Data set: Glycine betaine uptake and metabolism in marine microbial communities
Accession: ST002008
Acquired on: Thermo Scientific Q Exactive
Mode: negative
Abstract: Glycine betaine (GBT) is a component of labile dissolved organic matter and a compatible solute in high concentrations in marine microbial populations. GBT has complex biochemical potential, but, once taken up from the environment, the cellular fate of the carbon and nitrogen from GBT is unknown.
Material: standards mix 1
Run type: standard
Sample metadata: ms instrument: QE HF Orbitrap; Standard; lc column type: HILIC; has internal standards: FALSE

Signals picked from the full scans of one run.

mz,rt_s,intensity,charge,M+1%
83.0239,220,1.3e6,-,-
107.0352,220,1.2e6,-,-
109.0396,223,8.0e5,-,-
61.0018,227,1.1e6,-,-
61.9871,228,2.5e6,-,-
119.0162,232,2.7e6,-,-
61.0005,234,1.5e6,-,-
116.9275,235,2.7e6,-,-
106.0400,240,4.0e6,1,3
107.0352,240,8.9e5,-,-
60.9831,244,1.4e6,-,-
61.0016,244,1.2e6,-,-
144.0657,246,5.3e6,1,8
61.0169,246,9.0e5,-,-
135.9442,247,1.9e6,-,-
107.0352,256,1.3e6,-,-
60.9830,260,1.7e6,-,-
107.0352,262,1.2e6,-,-
109.0397,262,9.9e5,-,-
135.9442,264,1.8e6,-,-
61.0005,264,1.5e6,-,-
116.9275,265,2.3e6,-,-
60.9830,269,1.4e6,-,-
145.0511,271,8.5e5,-,-
106.0400,272,9.1e6,1,6
107.0352,272,1.9e6,-,-
109.0397,272,1.6e6,-,-
83.0239,272,1.3e6,-,-
132.0557,272,1.1e6,-,-
166.0536,272,9.0e5,-,-
91.0290,272,8.9e5,-,-
82.0399,272,8.1e5,-,-
60.9879,273,6.6e6,-,-
126.9040,275,6.3e6,-,-
60.9831,277,1.4e6,-,-
146.9651,285,1.2e6,-,-
61.9871,286,1.7e7,-,-
106.0400,287,1.0e7,-,-
107.0352,287,2.2e6,-,-
83.0239,287,2.0e6,-,-
109.0397,287,1.6e6,-,-
82.0399,287,1.0e6,-,-
91.0290,287,1.0e6,-,-
145.0511,287,1.0e6,-,-
65.0133,287,9.1e5,-,-
132.0558,287,9.0e5,-,-
209.9488,287,7.9e5,1,15
60.9832,290,1.2e6,-,-
61.0018,294,1.3e6,-,-
106.0400,296,6.5e6,-,-
83.0239,296,1.6e6,-,-
61.0005,296,1.5e6,-,-
107.0353,296,1.5e6,-,-
135.9442,296,1.2e6,-,-
109.0397,296,1.0e6,-,-
65.0134,296,1.0e6,-,-
82.0399,296,8.2e5,-,-
93.0002,298,9.7e5,-,-
60.9834,299,1.5e6,-,-
106.0400,302,5.4e6,-,-
60.0080,305,1.9e6,1,7
61.0012,308,1.1e6,-,-
60.9880,310,7.1e6,-,-
60.9958,310,6.7e6,-,-
60.9827,310,1.4e6,-,-
106.0400,312,4.0e6,1,4
107.0352,312,1.1e6,-,-
87.0440,314,1.3e6,-,-
60.9830,317,1.5e6,-,-
61.1145,318,9.0e5,-,-
60.8696,318,8.5e5,-,-
61.0017,318,7.8e5,-,-
60.0080,322,2.0e6,-,-
60.0080,325,2.4e6,1,7
130.0500,326,4.1e6,-,-
134.0463,327,1.4e7,1,6
61.0004,327,1.6e6,-,-
87.0440,330,1.9e6,-,-
60.9833,330,1.4e6,-,-
60.9832,333,1.4e6,-,-
61.0003,335,1.3e6,-,-
60.9879,336,7.2e6,-,-
87.0440,336,2.4e6,1,5
60.0080,337,2.7e6,-,-
107.0352,340,9.0e5,-,-
135.9442,340,9.3e5,-,-
106.0400,345,8.2e6,1,5
107.0352,345,2.0e6,-,-
83.0239,345,1.9e6,-,-
109.0396,345,1.4e6,-,-
132.0558,345,1.2e6,-,-
145.0511,345,8.7e5,-,-
91.0290,345,8.6e5,-,-
82.0399,345,8.2e5,-,-
106.0400,349,5.9e6,-,-
107.0352,349,1.7e6,-,-
91.0290,349,7.9e5,-,-
94.9796,355,2.2e6,-,-
60.9833,362,1.2e6,-,-
61.0015,366,9.8e5,-,-
83.0239,370,1.6e6,-,-
60.9958,374,6.7e6,-,-
60.9830,376,1.5e6,-,-
61.0020,376,8.7e5,-,-
61.0009,383,1.2e6,-,-
106.0400,385,6.9e6,1,4
107.0352,385,2.3e6,-,-
132.0557,385,1.5e6,-,-
145.0511,385,8.4e5,-,-
61.0004,388,1.5e6,-,-
109.0397,388,1.1e6,-,-
89.0233,388,7.7e5,-,-
60.9836,391,1.1e6,-,-
60.9879,393,6.4e6,-,-
60.9828,396,1.5e6,-,-
61.9871,400,2.3e6,-,-
83.0239,405,1.5e6,-,-
60.9828,416,1.4e6,-,-
61.0005,418,1.4e6,-,-
60.9958,419,6.6e6,-,-
164.0710,419,2.6e6,1,11
83.0239,421,1.1e6,-,-
107.0352,422,8.3e5,-,-
60.9834,426,1.5e6,-,-
60.9880,427,6.7e6,-,-
106.0400,430,4.7e6,-,-
60.0080,432,2.3e6,-,-
60.0080,436,2.2e6,-,-
107.0352,436,1.5e6,-,-
83.0239,436,1.3e6,-,-
109.0397,436,1.2e6,-,-
60.9958,437,6.0e6,-,-
60.9880,441,5.9e6,-,-
124.9904,445,3.8e6,-,-
111.0189,448,7.4e6,-,-
155.0090,448,1.1e7,-,-
60.9879,449,5.9e6,-,-
107.0352,453,9.9e5,-,-
128.0343,460,1.3e6,-,-
116.0342,462,1.5e6,-,-
60.9831,464,1.4e6,-,-
128.0343,465,2.4e6,-,-
130.0863,469,1.8e6,1,8
107.0352,469,1.2e6,-,-
60.9999,469,1.0e6,-,-
180.8415,473,2.0e6,-,-
128.0343,474,5.0e6,-,-
178.8435,474,2.1e6,-,-
182.8244,475,2.5e6,-,-
184.8224,475,1.2e6,-,-
60.0080,476,2.4e6,-,-
180.8264,476,1.3e6,-,-
80.9156,478,3.3e7,-,-
78.9177,478,2.9e7,-,-
60.9832,478,1.2e6,-,-
142.9163,479,5.1e6,-,-
305.6795,479,9.1e5,-,-
140.9183,479,4.8e6,-,-
61.0011,479,1.2e6,-,-
60.9958,481,6.8e6,-,-
61.0005,483,1.6e6,-,-
303.6814,485,1.5e6,-,-
60.9828,485,1.3e6,-,-
60.9879,486,6.9e6,-,-
60.9831,496,1.4e6,-,-
146.0450,498,2.6e6,1,7
61.0004,499,1.4e6,-,-
60.9830,511,1.4e6,-,-
106.0399,513,4.4e6,-,-
116.9275,518,1.2e6,-,-
90.9702,518,1.1e6,-,-
106.0400,519,3.9e6,-,-
107.0352,519,1.1e6,-,-
60.9958,520,6.9e6,-,-
74.9926,520,1.6e6,-,-
109.0397,520,8.3e5,-,-
83.0239,521,1.0e6,-,-
60.9831,522,1.4e6,-,-
61.0006,531,1.5e6,-,-
167.8361,533,7.8e5,-,-
136.8907,534,9.3e5,-,-
169.8333,534,8.6e5,-,-
134.8937,537,2.8e6,-,-
98.9657,544,2.1e6,-,-
61.0008,544,9.9e5,-,-
129.8919,545,9.9e5,-,-
98.9657,548,2.4e6,-,-
132.8669,548,1.1e6,-,-
92.9269,550,1.2e6,-,-
197.8076,550,6.1e7,-,-
162.8417,550,1.5e6,-,-
132.8669,550,1.3e6,-,-
60.9830,553,9.6e5,-,-
155.9104,553,9.6e5,-,-
129.8920,554,1.7e6,-,-
60.0080,554,1.2e6,-,-
157.9075,555,8.0e5,-,-
197.8076,557,5.0e7,-,-
195.8106,557,3.9e7,-,-
132.8669,557,1.4e6,-,-
162.8416,557,9.3e5,-,-
134.8641,557,8.5e5,-,-
131.8890,559,2.0e6,-,-
61.9871,565,2.6e6,-,-
131.8890,565,2.0e6,-,-
134.8827,566,1.3e6,-,-
83.0239,566,7.7e5,-,-
92.9269,569,1.6e6,-,-
146.8659,571,1.2e6,-,-
144.8688,572,1.2e6,-,-
94.9240,572,1.1e6,-,-
96.9687,576,1.4e7,1,1
61.9871,576,2.9e6,-,-
70.9449,576,8.2e5,-,-
72.9420,576,7.7e5,-,-
106.0400,577,4.0e6,-,-
107.0352,577,8.2e5,-,-
110.9250,578,1.1e6,1,14
130.8883,580,1.9e7,-,-
128.8912,580,1.7e7,1,12
132.8854,580,7.9e6,-,-
293.1148,580,6.5e6,1,16
60.9879,580,2.8e6,-,-
61.0011,582,7.8e5,-,-
60.0080,587,1.5e6,-,-
180.0661,589,1.8e6,1,9
90.9702,591,1.4e6,-,-
60.9832,593,1.3e6,-,-
307.0432,594,1.9e6,1,12
60.9879,597,6.7e6,-,-
61.9871,597,2.6e6,-,-
60.9826,597,1.1e6,-,-
60.9958,598,7.2e6,-,-
154.0172,601,7.8e5,-,-
90.9702,602,1.6e6,-,-
115.0026,603,1.8e6,-,-
106.0400,604,2.4e6,-,-
116.9275,604,9.9e5,-,-
61.0004,605,1.4e6,-,-
187.1083,606,4.4e6,-,-
167.0126,606,9.7e5,-,-
135.0290,610,5.1e6,1,6
107.0352,610,1.4e6,-,-
60.9837,613,1.1e6,-,-
60.9957,614,6.2e6,-,-
60.9830,618,1.4e6,-,-
90.9702,622,1.6e6,-,-
416.5641,622,8.2e5,2,38
61.0007,624,1.4e6,-,-
145.0511,627,8.1e5,-,-
90.9702,628,1.7e6,-,-
106.0400,631,4.3e6,-,-
107.0353,631,1.4e6,-,-
164.0380,631,1.3e6,1,8
410.5641,636,1.0e6,1,13
90.9702,638,1.8e6,-,-
60.9833,639,1.2e6,-,-
60.9834,643,1.3e6,-,-
60.9879,644,6.8e6,-,-
94.9795,644,5.6e6,-,-
61.0006,645,1.4e6,-,-
107.0353,647,1.9e6,-,-
132.0558,647,1.2e6,-,-
109.0397,647,1.1e6,-,-
145.0511,647,1.0e6,-,-
60.9824,650,9.2e5,-,-
61.0011,653,1.4e6,-,-
106.0400,654,6.4e6,-,-
107.0352,654,2.3e6,-,-
83.0239,654,1.7e6,-,-
145.0511,654,1.0e6,-,-
383.1149,655,2.4e6,1,15
60.9829,656,1.4e6,-,-
80.9640,660,9.1e5,-,-
124.0064,661,3.9e6,-,-
83.0239,661,1.1e6,-,-
60.9829,663,1.3e6,-,-
214.0706,664,1.1e6,-,-
61.0002,666,1.4e6,-,-
254.6980,667,1.4e6,-,-
808.1198,668,1.5e6,1,29
165.0186,669,3.5e6,-,-
403.5561,669,2.9e6,2,26
60.9832,672,1.4e6,-,-
60.9879,674,6.4e6,-,-
121.0285,674,1.3e6,-,-
125.0169,674,9.8e5,-,-
130.0500,679,1.0e6,-,-
106.0400,679,6.6e6,1,7
107.0352,679,2.6e6,-,-
90.9702,679,2.1e6,-,-
132.0558,679,1.6e6,-,-
91.0291,679,9.7e5,-,-
61.0008,680,1.5e6,-,-
145.0511,680,9.3e5,-,-
61.0169,680,7.8e5,-,-
425.5694,681,8.2e5,-,-
88.0393,681,7.9e5,-,-
154.0614,682,1.2e6,-,-
60.9829,684,1.5e6,-,-
60.9958,685,6.6e6,-,-
173.0449,689,2.9e6,1,9
60.9828,690,1.5e6,-,-
60.9880,691,6.6e6,-,-
288.1205,691,4.0e6,1,13
90.9702,692,2.0e6,-,-
60.9832,695,1.4e6,-,-
318.0963,697,1.4e6,-,-
171.0058,697,1.1e6,-,-
94.9795,700,9.6e5,-,-
94.9893,701,7.8e5,-,-
145.0610,705,1.5e6,1,7
61.0007,706,1.6e6,-,-
107.0352,706,1.5e6,-,-
109.0397,706,1.2e6,-,-
132.0558,706,9.7e5,-,-
106.0400,707,5.8e6,-,-
90.9702,708,2.2e6,-,-
341.1093,713,3.6e6,1,14
188.0560,717,9.8e6,1,9
60.9831,719,1.3e6,-,-
61.0011,722,1.0e6,-,-
106.0400,724,7.4e6,-,-
107.0352,724,2.9e6,-,-
109.0396,724,1.8e6,-,-
145.0511,724,1.4e6,-,-
132.9834,725,8.1e5,-,-
60.9831,726,1.4e6,-,-
132.0557,727,1.4e6,-,-
60.9879,728,6.5e6,-,-
317.0551,732,4.3e6,1,11
146.0450,733,3.3e6,-,-
60.9831,733,1.4e6,-,-
135.9442,734,8.3e5,-,-
90.9702,739,2.1e6,-,-
353.0601,741,1.2e6,1,16
156.0295,742,2.5e6,1,11
174.0402,743,1.3e6,1,7
132.0293,747,1.3e6,-,-
131.0816,749,1.1e6,-,-
106.0400,750,6.6e6,1,7
107.0352,750,2.3e6,-,-
109.0397,750,1.8e6,-,-
83.0239,750,1.7e6,-,-
145.0511,750,1.3e6,-,-
65.0133,750,1.0e6,-,-
174.0878,750,9.0e5,-,-
60.9829,751,1.4e6,-,-
60.8696,753,7.9e5,-,-
117.0183,754,4.3e6,1,5
61.0006,754,1.5e6,-,-
60.9831,756,1.5e6,-,-
145.0134,758,4.1e6,1,7
101.0233,758,1.8e6,-,-
60.9829,759,1.6e6,-,-
90.9702,761,2.0e6,-,-
61.0004,761,1.5e6,-,-
135.9442,761,1.1e6,-,-
109.0397,767,2.0e6,-,-
83.0239,767,1.9e6,-,-
145.0511,767,9.8e5,-,-
267.0482,767,8.9e5,-,-
91.0290,767,8.5e5,-,-
61.0011,770,1.4e6,-,-
134.0463,773,1.2e6,-,-
90.9702,774,2.1e6,-,-
165.0186,778,1.6e6,1,9
103.0026,779,8.5e5,-,-
115.0026,780,1.4e6,-,-
109.0397,781,1.2e6,-,-
107.0352,782,1.3e6,-,-
133.0133,788,8.7e6,1,5
106.0400,790,6.8e6,-,-
107.0352,790,3.0e6,-,-
132.0558,790,1.7e6,-,-
145.0511,790,1.5e6,-,-
91.0291,790,1.0e6,-,-
131.0354,790,8.0e5,-,-
61.0169,792,8.3e5,-,-
60.9832,793,1.5e6,-,-
60.8695,793,9.4e5,-,-
61.0004,797,1.5e6,-,-
60.9829,799,1.4e6,-,-
106.0400,800,6.6e6,-,-
109.0397,800,1.7e6,-,-
83.0239,800,1.5e6,-,-
60.9836,800,1.4e6,-,-
60.8696,803,8.3e5,-,-
132.9834,804,8.8e5,-,-
60.9958,805,6.7e6,-,-
145.0511,806,8.8e5,-,-
132.9834,808,8.4e5,-,-
60.9832,809,1.4e6,-,-
60.9833,812,1.5e6,-,-
61.0170,816,8.0e5,-,-
61.0006,817,1.4e6,-,-
60.9958,819,6.6e6,-,-
60.9833,819,1.5e6,-,-
90.9702,822,1.9e6,-,-
74.9926,823,3.5e6,-,-
